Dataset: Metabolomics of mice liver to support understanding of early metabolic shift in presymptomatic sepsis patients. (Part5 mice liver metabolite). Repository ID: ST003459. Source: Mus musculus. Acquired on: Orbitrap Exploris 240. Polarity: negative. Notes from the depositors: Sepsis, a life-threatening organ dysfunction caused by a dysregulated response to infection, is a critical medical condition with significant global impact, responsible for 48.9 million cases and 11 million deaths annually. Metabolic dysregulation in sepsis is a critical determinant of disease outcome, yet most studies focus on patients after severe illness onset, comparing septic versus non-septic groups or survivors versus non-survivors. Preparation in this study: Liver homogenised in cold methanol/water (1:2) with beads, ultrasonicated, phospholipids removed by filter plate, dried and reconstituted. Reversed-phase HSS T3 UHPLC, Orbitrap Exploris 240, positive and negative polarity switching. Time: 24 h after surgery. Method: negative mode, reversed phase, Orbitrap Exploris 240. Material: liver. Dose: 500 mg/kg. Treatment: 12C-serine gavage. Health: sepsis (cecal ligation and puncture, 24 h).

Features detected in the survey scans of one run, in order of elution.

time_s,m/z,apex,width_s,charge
303,416.942,3.0e4,3,-
303,514.930,2.8e4,3,-
303,335.061,1.5e5,3,-
303,429.912,1.4e5,3,1
303,427.915,1.3e5,3,-
303,305.047,1.2e5,3,-
303,512.929,1.0e5,3,-
303,366.998,7.8e4,3,-
303,113.989,6.0e4,4,-
303,434.986,5.7e4,3,-
303,466.923,5.4e4,3,-
303,383.043,5.4e4,3,-
303,395.932,5.3e4,3,-
303,135.032,5.2e4,3,-
303,511.920,4.9e4,3,-
303,389.943,4.4e4,3,-
303,145.051,4.2e4,3,-
303,480.992,3.5e4,3,-
303,658.859,3.3e4,3,-
303,397.032,3.2e4,3,-
303,410.001,3.2e4,3,-
303,579.909,2.8e4,3,-
303,461.978,2.8e4,3,-
303,399.972,2.8e4,3,-
307,165.844,7.4e4,16,-
307,237.933,5.7e4,8,1
307,265.890,5.7e4,15,-
307,227.905,5.4e4,6,-
307,275.918,4.5e4,6,-
308,202.072,6.6e4,3,-
308,201.125,9.6e4,3,-
309,656.715,8.6e4,25,-
310,123.902,1.3e5,16,-
310,359.947,1.3e5,3,-
310,369.976,1.1e5,2,-
310,361.944,7.5e4,2,-
311,138.056,3.7e4,3,-
312,466.817,3.8e4,15,-
312,210.867,3.2e4,27,-
313,199.899,1.0e5,26,-
